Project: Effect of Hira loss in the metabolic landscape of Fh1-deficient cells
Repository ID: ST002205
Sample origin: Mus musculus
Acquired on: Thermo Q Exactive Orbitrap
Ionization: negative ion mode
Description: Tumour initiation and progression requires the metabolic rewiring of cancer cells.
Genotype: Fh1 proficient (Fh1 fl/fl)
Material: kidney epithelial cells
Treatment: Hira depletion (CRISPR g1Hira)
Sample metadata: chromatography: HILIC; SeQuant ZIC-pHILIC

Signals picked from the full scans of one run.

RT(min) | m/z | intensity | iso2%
14.59 | 174.989 | 2.4e5 | -
14.61 | 121.030 | 9.3e5 | -
14.64 | 191.011 | 2.9e5 | -
14.64 | 243.076 | 1.2e5 | -
14.66 | 140.072 | 4.9e5 | -
14.66 | 216.929 | 3.0e5 | -
14.66 | 265.058 | 1.9e5 | -
14.66 | 319.064 | 9.8e4 | -
14.68 | 87.009 | 4.7e5 | -
14.68 | 336.888 | 1.5e5 | -
14.68 | 434.865 | 1.1e5 | -
14.70 | 85.029 | 3.4e5 | -
14.74 | 112.012 | 1.4e5 | -
14.76 | 358.901 | 5.7e5 | -
14.76 | 191.011 | 2.8e5 | -
14.78 | 93.035 | 1.1e6 | -
14.78 | 338.989 | 4.2e5 | -
14.80 | 80.965 | 2.8e5 | -
14.80 | 209.009 | 1.7e5 | -
14.80 | 192.912 | 1.5e5 | -
14.84 | 101.024 | 3.8e5 | -
14.84 | 352.850 | 1.1e5 | -
14.86 | 191.027 | 3.1e5 | -
14.92 | 129.092 | 8.7e5 | -
14.96 | 391.041 | 1.1e5 | -
14.96 | 320.063 | 9.8e4 | -
14.96 | 83.014 | 9.6e4 | -
14.99 | 131.083 | 9.5e5 | -
14.99 | 271.082 | 2.9e5 | -
15.01 | 87.009 | 4.7e5 | -
15.01 | 195.086 | 1.7e5 | -
15.01 | 143.916 | 1.2e5 | -
15.03 | 293.064 | 1.9e5 | -
15.03 | 156.078 | 1.5e5 | -
15.03 | 174.102 | 1.3e5 | -
15.05 | 191.032 | 1.3e5 | -
15.07 | 435.046 | 1.1e5 | -
15.07 | 125.900 | 1.1e5 | -
15.15 | 75.009 | 4.0e5 | -
15.17 | 114.933 | 4.1e5 | -
15.17 | 80.965 | 2.6e5 | -
15.19 | 85.029 | 3.5e5 | -
15.21 | 96.960 | 4.6e5 | -
15.23 | 78.959 | 7.4e5 | -
15.23 | 73.029 | 4.0e5 | -
15.25 | 94.993 | 2.5e5 | -
15.25 | 98.967 | 2.3e5 | -
15.25 | 140.036 | 1.6e5 | -
15.27 | 272.884 | 3.7e5 | -
15.29 | 93.035 | 1.1e6 | -
15.29 | 266.741 | 1.5e5 | -
15.31 | 96.960 | 5.6e5 | -
15.32 | 129.092 | 8.6e5 | -
15.32 | 274.873 | 6.0e5 | -
15.34 | 196.976 | 1.1e6 | 5
15.34 | 129.033 | 5.8e5 | -
15.34 | 174.938 | 1.2e5 | -
15.34 | 275.873 | 1.1e5 | -
15.36 | 352.850 | 1.5e5 | -
15.36 | 152.987 | 9.7e4 | -
15.38 | 176.936 | 7.7e5 | -
15.38 | 372.972 | 1.7e5 | -
15.44 | 254.982 | 3.0e5 | -
15.44 | 80.965 | 2.7e5 | -
15.46 | 85.029 | 3.2e5 | -
15.46 | 125.900 | 1.3e5 | -
15.46 | 118.918 | 1.3e5 | -
15.46 | 175.947 | 1.0e5 | -
15.50 | 117.929 | 1.3e5 | -
15.52 | 252.925 | 1.1e6 | -
15.52 | 234.914 | 6.8e5 | -
15.54 | 330.902 | 4.6e5 | -
15.54 | 80.917 | 3.1e5 | -
15.54 | 348.913 | 1.7e5 | -
15.56 | 312.973 | 1.1e5 | -
15.56 | 253.924 | 1.1e5 | -
15.56 | 408.880 | 1.0e5 | -
15.58 | 78.919 | 2.7e5 | -
15.60 | 93.035 | 9.0e5 | -
15.60 | 129.092 | 8.6e5 | -
15.60 | 195.906 | 4.0e5 | -
15.60 | 196.904 | 1.0e5 | -
15.66 | 191.011 | 2.7e5 | -
15.66 | 125.900 | 9.7e4 | -
15.68 | 78.959 | 5.8e5 | -
15.68 | 85.029 | 3.2e5 | -
15.68 | 160.062 | 1.8e5 | -
15.68 | 155.002 | 9.7e4 | -
15.69 | 93.035 | 9.9e5 | -
15.69 | 390.869 | 1.2e5 | -
15.69 | 313.891 | 9.6e4 | -
15.71 | 294.994 | 3.3e5 | -
15.73 | 80.965 | 2.8e5 | -
15.73 | 123.057 | 1.4e5 | -
15.75 | 87.009 | 4.7e5 | -
15.75 | 80.917 | 3.2e5 | -
15.77 | 116.929 | 1.0e6 | -
15.77 | 130.087 | 5.3e5 | -
15.77 | 78.919 | 3.4e5 | -
15.81 | 191.012 | 2.6e5 | -
15.83 | 78.959 | 5.7e5 | -
15.83 | 312.892 | 5.6e5 | -
15.83 | 125.900 | 1.1e5 | -
15.87 | 80.917 | 3.5e5 | -
15.87 | 191.029 | 2.7e5 | -
15.87 | 286.014 | 9.9e4 | -
15.91 | 87.009 | 4.9e5 | -
15.91 | 229.072 | 1.3e5 | -
15.91 | 332.860 | 1.1e5 | -
15.95 | 78.919 | 2.9e5 | -
15.99 | 191.013 | 2.3e5 | -
15.99 | 330.862 | 1.0e5 | -
16.01 | 196.904 | 1.1e5 | -
16.03 | 121.030 | 8.5e5 | -
16.03 | 80.917 | 3.4e5 | -
16.03 | 78.919 | 3.0e5 | -
16.05 | 129.092 | 8.6e5 | -
16.05 | 78.959 | 5.5e5 | -
16.06 | 93.035 | 9.9e5 | -
16.06 | 85.029 | 2.9e5 | -
16.10 | 252.885 | 3.7e5 | -
16.10 | 282.099 | 9.5e4 | -
16.12 | 91.040 | 4.1e5 | -
16.12 | 125.900 | 1.1e5 | -
16.14 | 73.029 | 4.1e5 | -
16.14 | 184.062 | 2.6e5 | -
16.14 | 90.971 | 1.7e5 | -
16.16 | 100.986 | 5.9e5 | -
16.16 | 140.072 | 5.5e5 | -
16.16 | 99.009 | 1.0e5 | -
16.18 | 147.030 | 5.0e5 | -
16.18 | 87.009 | 4.7e5 | -
16.20 | 254.883 | 3.7e5 | -
16.20 | 158.926 | 2.4e5 | -
16.20 | 340.841 | 1.6e5 | -
16.22 | 215.057 | 2.3e5 | -
16.22 | 191.030 | 2.3e5 | -
16.22 | 191.032 | 1.1e5 | -
16.26 | 116.929 | 9.0e5 | -
16.28 | 87.009 | 4.5e5 | -
16.28 | 80.917 | 3.9e5 | -
16.28 | 78.919 | 3.8e5 | -
16.28 | 195.051 | 1.1e5 | -
16.28 | 172.026 | 9.5e4 | -
16.30 | 147.030 | 6.0e5 | -
16.30 | 85.029 | 3.1e5 | -
16.32 | 235.954 | 2.4e5 | -
16.32 | 173.046 | 2.3e5 | -
16.32 | 187.061 | 2.0e5 | -
16.32 | 313.932 | 1.3e5 | -
16.32 | 243.088 | 1.1e5 | -
16.34 | 199.061 | 1.8e5 | -
16.36 | 89.024 | 1.2e6 | -
16.36 | 78.959 | 4.4e5 | -
16.36 | 124.041 | 4.2e5 | -
16.36 | 201.077 | 1.3e5 | -
16.40 | 94.993 | 3.5e5 | -
16.40 | 159.066 | 1.8e5 | -
16.40 | 398.825 | 1.0e5 | -
16.40 | 241.072 | 1.0e5 | -
16.42 | 93.035 | 1.0e6 | -
16.42 | 121.030 | 8.1e5 | -
16.42 | 237.125 | 5.9e5 | -
16.42 | 165.020 | 4.9e5 | -
16.42 | 238.109 | 4.5e5 | -
16.42 | 164.036 | 2.5e5 | -
16.42 | 142.917 | 1.5e5 | -
16.42 | 170.082 | 1.2e5 | -
16.42 | 185.046 | 1.1e5 | -
16.44 | 239.141 | 6.1e5 | -
16.44 | 293.177 | 4.0e5 | -
16.44 | 120.972 | 1.3e5 | -
16.44 | 444.200 | 1.1e5 | -
16.46 | 232.925 | 1.7e5 | -
16.46 | 140.920 | 1.6e5 | -
16.46 | 260.893 | 1.2e5 | -
16.48 | 144.976 | 3.5e5 | -
16.48 | 154.948 | 3.1e5 | -
16.48 | 76.970 | 2.5e5 | -
16.48 | 173.958 | 2.0e5 | -
16.48 | 96.977 | 1.4e5 | -
16.48 | 174.955 | 1.3e5 | -
16.50 | 146.966 | 3.9e5 | -
16.50 | 95.980 | 2.1e5 | -
16.50 | 154.037 | 1.5e5 | -
16.50 | 381.204 | 1.0e5 | -
16.51 | 80.012 | 5.8e5 | -
16.53 | 140.978 | 1.2e6 | -
16.53 | 129.092 | 8.8e5 | -
16.53 | 125.900 | 1.0e5 | -
16.53 | 101.981 | 9.9e4 | -
16.55 | 138.020 | 7.2e5 | -
16.55 | 136.962 | 1.9e5 | -
16.55 | 250.037 | 1.3e5 | -
16.55 | 156.943 | 1.2e5 | -
16.57 | 158.944 | 9.7e5 | -
16.57 | 118.952 | 5.0e5 | -
16.57 | 206.047 | 3.0e5 | -
16.57 | 200.958 | 1.5e5 | -
16.57 | 290.030 | 1.2e5 | -
16.57 | 377.984 | 1.1e5 | -
16.57 | 222.916 | 9.9e4 | -
16.59 | 224.916 | 9.2e5 | -
16.59 | 264.909 | 7.0e5 | -
16.59 | 105.936 | 2.7e5 | -
16.59 | 312.012 | 1.8e5 | -
16.59 | 266.930 | 1.3e5 | -
16.59 | 244.906 | 1.2e5 | -
16.61 | 436.846 | 4.8e5 | -
16.61 | 330.881 | 4.8e5 | -
16.61 | 304.902 | 2.0e5 | -
16.63 | 396.863 | 5.3e5 | -
16.63 | 370.873 | 5.1e5 | -
16.63 | 134.973 | 2.6e5 | -
16.63 | 142.983 | 2.5e5 | -
16.63 | 220.919 | 2.2e5 | -
16.65 | 228.920 | 8.8e5 | -
16.65 | 188.930 | 4.3e5 | -
16.65 | 564.792 | 3.2e5 | -
16.65 | 228.958 | 2.9e5 | -
16.65 | 388.889 | 2.7e5 | -
16.67 | 462.870 | 9.2e5 | -
16.67 | 162.953 | 9.1e5 | -
16.67 | 168.973 | 7.1e5 | -
16.67 | 182.989 | 6.2e5 | -
16.67 | 485.855 | 4.8e5 | -
16.67 | 400.834 | 3.3e5 | -
16.67 | 508.852 | 2.8e5 | -
16.67 | 182.924 | 2.8e5 | -
16.67 | 73.977 | 1.4e5 | -
16.69 | 124.002 | 1.2e6 | -
16.69 | 537.834 | 1.1e6 | -
16.69 | 82.974 | 8.3e5 | -
16.69 | 825.228 | 7.9e5 | -
16.69 | 400.847 | 7.7e5 | -
16.69 | 100.983 | 7.1e5 | -
16.69 | 164.978 | 6.2e5 | -
16.69 | 123.971 | 6.2e5 | -
16.69 | 180.927 | 5.2e5 | -
16.69 | 655.291 | 5.0e5 | -
16.69 | 208.955 | 5.0e5 | -
16.69 | 653.796 | 4.7e5 | -
16.69 | 286.891 | 4.2e5 | -
16.69 | 661.451 | 4.1e5 | -
16.69 | 646.792 | 3.8e5 | -
16.69 | 602.309 | 3.8e5 | -
16.69 | 822.754 | 3.7e5 | -
16.69 | 420.879 | 3.5e5 | -
16.69 | 527.332 | 2.7e5 | -
16.69 | 76.199 | 1.3e5 | -
16.71 | 100.219 | 1.2e6 | -
16.71 | 767.415 | 1.2e6 | -
16.71 | 621.816 | 1.2e6 | -
16.71 | 303.910 | 1.2e6 | -
16.71 | 873.380 | 8.2e5 | -
16.71 | 780.760 | 7.3e5 | -
16.71 | 168.962 | 7.2e5 | -
16.71 | 522.865 | 4.6e5 | -
16.71 | 652.817 | 4.6e5 | -
16.71 | 323.906 | 4.3e5 | -
16.71 | 716.789 | 4.2e5 | -
16.71 | 789.739 | 3.9e5 | -
16.71 | 588.838 | 3.3e5 | -
16.71 | 163.994 | 1.7e5 | -
16.71 | 74.962 | 1.1e5 | -
16.73 | 732.094 | 1.2e6 | -
16.73 | 860.049 | 1.1e6 | -
16.73 | 749.763 | 1.0e6 | -
16.73 | 813.736 | 1.0e6 | -
16.73 | 84.991 | 1.0e6 | -
16.73 | 150.963 | 9.7e5 | -
16.73 | 82.974 | 8.9e5 | -
16.73 | 83.726 | 8.7e5 | -
16.73 | 674.799 | 8.7e5 | -
16.73 | 73.727 | 8.1e5 | -
16.73 | 792.243 | 7.7e5 | -
16.73 | 91.639 | 7.2e5 | -
16.73 | 866.719 | 6.8e5 | -
16.73 | 838.059 | 6.5e5 | -
16.73 | 732.428 | 5.1e5 | -
16.73 | 369.387 | 5.1e5 | -
16.73 | 473.861 | 4.9e5 | -
16.73 | 73.978 | 4.8e5 | -
16.73 | 698.273 | 4.5e5 | -
16.73 | 390.380 | 4.5e5 | -
16.73 | 574.821 | 4.4e5 | -
16.73 | 110.217 | 4.2e5 | -
16.73 | 705.799 | 4.2e5 | -
16.73 | 637.294 | 3.9e5 | -
16.73 | 811.764 | 3.9e5 | -
16.73 | 199.956 | 3.6e5 | -
16.73 | 91.972 | 3.5e5 | -
16.73 | 381.881 | 3.3e5 | -
16.73 | 91.638 | 1.5e5 | -
16.73 | 78.230 | 1.5e5 | -
16.73 | 142.996 | 1.2e5 | -
16.75 | 505.849 | 1.0e6 | -
16.75 | 228.944 | 1.0e6 | -
16.75 | 482.872 | 9.9e5 | -
16.75 | 237.933 | 8.8e5 | -
16.75 | 864.718 | 8.4e5 | -
16.75 | 580.314 | 8.3e5 | -
16.75 | 845.225 | 7.7e5 | -
16.75 | 79.865 | 6.9e5 | -
16.75 | 683.774 | 6.7e5 | -
16.75 | 100.002 | 6.7e5 | -
16.75 | 495.843 | 6.3e5 | -
16.75 | 769.771 | 6.2e5 | -
16.75 | 125.981 | 5.6e5 | -
16.75 | 408.885 | 5.6e5 | -
16.75 | 363.887 | 5.2e5 | -
16.75 | 99.006 | 5.2e5 | -
16.75 | 710.273 | 5.1e5 | -
16.75 | 571.822 | 4.6e5 | -
16.75 | 645.292 | 4.5e5 | -
16.75 | 86.973 | 4.3e5 | -
16.75 | 321.915 | 4.2e5 | -
16.75 | 555.827 | 4.2e5 | -
16.75 | 191.951 | 4.2e5 | -
16.75 | 833.744 | 4.0e5 | -
16.75 | 383.890 | 4.0e5 | -
16.75 | 376.888 | 4.0e5 | -
16.75 | 230.948 | 4.0e5 | -
16.75 | 420.865 | 3.9e5 | -
16.75 | 751.256 | 3.8e5 | -
16.75 | 153.202 | 3.6e5 | -
16.75 | 70.312 | 3.5e5 | -
16.75 | 246.898 | 3.4e5 | -
16.75 | 358.908 | 3.2e5 | -
16.75 | 684.109 | 3.1e5 | -
16.75 | 449.845 | 3.1e5 | -
16.75 | 81.015 | 2.0e5 | -
16.75 | 76.200 | 1.9e5 | -
16.75 | 126.710 | 1.9e5 | -
16.75 | 269.959 | 1.8e5 | -
16.75 | 82.087 | 1.8e5 | -
16.75 | 162.906 | 1.7e5 | -
16.75 | 85.752 | 1.6e5 | -
16.75 | 595.820 | 1.5e5 | -
16.75 | 228.842 | 1.5e5 | -
16.75 | 161.976 | 1.5e5 | -
16.75 | 71.983 | 1.5e5 | -
16.75 | 229.023 | 1.3e5 | -
16.76 | 789.405 | 1.2e6 | -
16.76 | 376.908 | 1.2e6 | -
16.76 | 271.938 | 8.8e5 | -
16.76 | 739.260 | 8.6e5 | -
16.76 | 185.972 | 8.5e5 | -
16.76 | 205.966 | 6.5e5 | -
16.76 | 648.119 | 5.8e5 | -
16.76 | 895.370 | 5.3e5 | -
16.76 | 690.277 | 4.0e5 | -
16.76 | 754.418 | 4.0e5 | -
16.76 | 188.931 | 4.0e5 | -
16.76 | 800.770 | 3.9e5 | -
16.76 | 817.400 | 3.4e5 | -
16.76 | 443.875 | 3.2e5 | -
16.76 | 80.010 | 1.9e5 | -
16.78 | 568.834 | 1.3e6 | -
16.78 | 772.246 | 1.2e6 | -
16.78 | 416.900 | 1.1e6 | -
16.78 | 162.968 | 1.0e6 | -
16.78 | 190.944 | 8.6e5 | -
16.78 | 610.825 | 7.8e5 | -
16.78 | 724.775 | 6.1e5 | -
16.78 | 102.990 | 5.6e5 | -
16.78 | 747.790 | 5.5e5 | -
16.78 | 855.727 | 5.5e5 | -
16.78 | 124.972 | 5.3e5 | -
16.78 | 454.353 | 5.1e5 | -
16.78 | 270.929 | 4.9e5 | -
16.78 | 311.931 | 3.9e5 | -
16.78 | 878.211 | 3.8e5 | -
16.78 | 273.926 | 3.8e5 | -
16.78 | 85.986 | 3.5e5 | -
16.78 | 379.890 | 3.5e5 | -
16.78 | 315.402 | 3.4e5 | -
16.78 | 402.373 | 3.0e5 | -
16.78 | 486.856 | 3.0e5 | -
16.78 | 106.986 | 1.3e5 | -
16.80 | 269.928 | 1.0e6 | -
16.80 | 186.973 | 5.8e5 | -
16.80 | 183.984 | 5.6e5 | -
16.80 | 759.408 | 3.9e5 | -
16.80 | 743.259 | 3.7e5 | -
16.80 | 128.981 | 3.7e5 | -
16.80 | 747.247 | 3.6e5 | -
16.80 | 141.982 | 1.5e5 | -
16.80 | 185.976 | 1.3e5 | -
16.82 | 662.777 | 9.5e5 | -
16.82 | 489.855 | 7.9e5 | -
16.82 | 674.268 | 6.5e5 | -
16.82 | 568.304 | 5.6e5 | -
16.82 | 885.695 | 4.5e5 | -
16.82 | 718.269 | 4.0e5 | -
16.82 | 211.953 | 3.7e5 | -
16.82 | 724.086 | 3.5e5 | -
16.82 | 629.803 | 3.3e5 | -
16.82 | 122.963 | 3.3e5 | -
16.82 | 180.971 | 1.4e5 | -
